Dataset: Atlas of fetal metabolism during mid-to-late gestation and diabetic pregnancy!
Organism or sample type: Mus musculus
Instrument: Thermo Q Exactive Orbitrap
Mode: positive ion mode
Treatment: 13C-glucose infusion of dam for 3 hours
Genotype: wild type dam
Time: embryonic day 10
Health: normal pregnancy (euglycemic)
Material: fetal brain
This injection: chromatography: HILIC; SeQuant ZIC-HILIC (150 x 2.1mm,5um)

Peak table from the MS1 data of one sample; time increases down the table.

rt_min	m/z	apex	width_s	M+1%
22.92	378.8997	2.2e4	293	-
22.92	381.2964	2.1e4	17	-
22.92	262.2373	2.1e4	24	-
22.92	423.2482	2.0e4	27	-
22.92	216.1956	2.0e4	20	-
22.92	246.1959	1.8e4	20	-
22.92	373.9444	1.8e4	27	-
22.92	230.2109	1.8e4	17	-
22.92	452.8802	1.8e4	24	-
22.92	297.1592	1.8e4	23	-
22.92	445.9168	1.7e4	14	-
22.92	294.2058	1.7e4	23	-
22.92	249.1852	1.7e4	23	-
22.92	376.3412	1.7e4	17	-
22.92	310.2004	1.6e4	20	-
22.92	545.9981	1.5e4	23	-
22.92	358.2003	1.5e4	17	-
22.92	428.8905	1.5e4	14	-
22.92	173.1283	1.4e4	293	-
22.92	156.1382	1.3e4	27	-
22.92	268.1901	1.3e4	17	-
22.92	316.1876	1.3e4	17	-
22.92	299.2577	1.2e4	17	-
22.92	336.3252	1.2e4	17	-
22.92	680.4789	1.1e4	20	-
22.92	283.2626	1.1e4	14	-
22.92	253.1906	1.1e4	17	-
22.92	201.1847	1.0e4	23	-
22.92	223.1688	1.0e4	20	-
22.92	166.9748	9.9e3	64	-
22.92	270.2785	9.8e3	23	-
22.92	163.0751	9.6e3	27	-
22.92	257.2472	9.4e3	14	-
22.92	236.1638	9.3e3	17	-
22.92	541.0426	9.0e3	17	-
22.92	256.9831	8.9e3	290	-
22.92	119.0856	8.5e3	37	-
22.92	285.2166	8.3e3	17	-
22.92	307.2010	7.8e3	13	-
22.92	280.9831	7.5e3	44	-
22.92	260.2216	7.0e3	17	-
22.98	117.0700	1.0e5	23	10
22.98	238.1797	9.5e4	23	16
22.98	256.2630	9.1e4	17	18
22.98	158.1538	8.6e4	20	-
22.98	250.1797	7.8e4	20	17
22.98	200.2007	5.9e4	20	-
22.98	228.2319	5.8e4	20	-
22.98	212.0865	5.5e4	44	-
22.98	212.1786	5.4e4	34	-
22.98	212.0631	5.2e4	20	-
22.98	224.2005	5.1e4	20	-
22.98	172.1693	4.7e4	20	-
22.98	220.1692	3.9e4	20	-
22.98	186.1851	3.7e4	20	-
22.98	210.1852	3.3e4	23	-
22.98	405.1987	2.9e4	27	-
22.98	231.1160	2.8e4	27	-
22.98	375.9365	2.5e4	27	-
22.98	214.2163	2.3e4	17	-
22.98	370.9813	2.0e4	37	-
22.98	242.2472	2.0e4	13	-
22.98	211.1691	1.9e4	23	-
22.98	166.0861	1.9e4	27	-
22.98	198.1852	1.9e4	20	-
22.98	174.1487	1.8e4	27	-
22.98	234.1849	1.8e4	23	-
22.98	327.0771	1.7e4	13	-
22.98	177.1271	1.7e4	20	-
22.98	162.1123	1.7e4	27	-
22.98	161.0959	1.7e4	27	-
22.98	284.2941	1.7e4	23	-
22.98	223.1801	1.7e4	17	-
22.98	353.2062	1.5e4	27	-
22.98	256.2266	1.5e4	20	-
22.98	226.1796	1.5e4	27	-
22.98	144.1382	1.5e4	27	-
22.98	91.0547	1.5e4	17	-
22.98	219.0985	1.4e4	20	-
22.98	222.1847	1.4e4	17	-
22.98	335.1567	1.2e4	27	-
22.98	184.1331	1.2e4	30	-
22.98	264.2065	1.1e4	13	-
22.98	146.1174	1.1e4	30	-
22.98	212.1114	1.1e4	156	-
22.98	264.1953	1.0e4	13	-
22.98	208.1807	1.0e4	13	-
22.98	221.0168	9.4e3	82	-
22.98	193.1699	9.1e3	17	-
22.98	274.9310	8.9e3	17	-
22.98	241.2160	8.6e3	14	-
22.98	147.0762	8.1e3	157	-
22.98	89.0714	8.0e3	75	-
22.98	147.1126	7.9e3	98	-
22.98	188.1644	7.4e3	27	-
23.04	249.1957	1.3e5	23	14
23.04	338.3409	6.6e4	23	25
23.04	236.0733	4.9e4	23	-
23.04	151.0864	3.0e4	23	-
23.04	181.1333	3.0e4	20	-
23.04	180.1016	2.8e4	23	-
23.04	225.1956	2.3e4	23	-
23.04	433.3562	2.2e4	20	-
23.04	241.0854	1.9e4	17	-
23.04	261.1590	1.8e4	27	-
23.04	162.0912	1.6e4	27	-
23.04	226.1221	1.6e4	17	-
23.04	219.0470	1.6e4	17	-
23.04	165.1021	1.5e4	23	-
23.04	318.9380	1.5e4	45	-
23.04	154.1225	1.4e4	23	-
23.04	230.1173	1.3e4	27	-
23.04	170.1538	1.2e4	30	-
23.04	194.1539	1.2e4	27	-
23.04	179.1176	9.7e3	35	-
23.04	168.1381	9.0e3	176	-
23.04	166.1225	8.5e3	17	-
23.09	212.0142	7.3e4	33	-
23.09	169.1334	6.3e4	30	-
23.09	190.9571	4.6e4	27	-
23.09	188.9574	4.4e4	24	-
23.09	236.2006	2.2e4	13	-
23.09	400.8866	1.9e4	56	-
23.09	245.2008	1.7e4	13	-
23.09	313.9825	1.6e4	77	-
23.09	250.9872	1.5e4	13	-
23.09	164.1068	9.9e3	23	-
23.09	122.0965	9.9e3	13	-
23.09	167.1542	9.6e3	13	-
23.09	150.0912	8.8e3	17	-
23.09	261.1954	7.7e3	17	-
23.15	220.1328	9.7e4	20	14
23.15	202.1225	8.3e4	17	-
23.15	158.0962	5.2e4	20	-
23.15	195.1854	2.7e4	17	-
23.15	181.1697	2.4e4	17	-
23.15	139.1228	1.3e4	30	-
23.15	614.5704	1.0e4	50	-
23.15	204.1381	7.0e3	20	-
23.20	218.2110	6.9e4	20	13
23.20	144.0806	3.2e4	20	-
23.20	226.1588	1.8e4	14	-
23.20	198.0911	1.4e4	17	-
23.20	195.1129	1.1e4	31	-
23.20	308.0902	8.1e3	72	-
23.26	122.0601	8.4e4	28	6
23.26	184.1694	1.7e4	38	-
23.26	171.0880	7.8e3	28	-
23.26	234.0907	5.6e3	109	-
23.26	171.1202	5.4e3	35	-
23.26	111.0919	4.5e3	18	-
23.32	138.0660	2.2e4	42	-
23.32	219.1487	1.1e4	68	-
23.32	180.0805	1.0e4	18	-
23.32	198.0549	9.6e3	15	-
23.32	198.1275	8.9e3	14	-
23.32	147.0551	5.8e3	21	-
23.38	184.0729	7.1e3	86	-
23.38	397.9146	4.0e3	29	-
23.38	224.0910	3.6e3	36	-
23.44	136.1120	1.0e4	39	-
23.44	642.6014	7.1e3	57	-
23.44	615.5731	4.2e3	18	-
23.44	240.0475	3.8e3	25	-
23.50	298.3461	6.0e3	36	-
23.50	300.9275	5.7e3	258	-
23.50	469.9367	4.5e3	94	-
23.50	190.1435	3.5e3	47	-
23.56	212.0114	2.7e4	29	-
23.56	391.9595	2.1e4	200	25
23.56	151.0323	5.9e3	25	-
23.62	270.3147	8.0e3	43	-
23.68	242.2836	2.0e4	54	20
23.68	186.9522	7.8e3	180	-
23.68	149.0597	4.1e3	55	-
23.68	361.2112	3.9e3	120	-
23.68	217.0816	3.8e3	84	-
23.74	164.9704	6.6e3	173	-
23.80	178.9860	3.0e4	173	-
23.80	214.2524	1.8e4	65	-
23.80	298.2734	3.4e3	54	-
23.80	208.1624	2.9e3	58	-
23.86	180.9814	1.2e4	176	-
23.86	212.1292	1.1e4	25	-
23.86	214.9832	6.8e3	212	-
23.86	213.1954	4.8e3	47	-
23.86	202.9632	4.6e3	112	-
23.86	212.0243	3.5e3	80	-
23.92	285.1799	4.2e3	109	-
23.92	518.8993	3.6e3	54	-
23.92	215.1385	3.5e3	36	-
23.92	167.1470	3.5e3	58	-
23.92	192.1594	3.2e3	22	-
23.98	193.0017	4.9e4	170	6
23.98	196.0126	8.9e3	176	-
23.98	181.9968	7.4e3	166	-
23.98	206.0888	3.7e3	22	-
23.98	452.3934	3.6e3	76	-
23.98	462.1451	3.4e3	22	-
24.05	210.0280	7.9e3	191	-
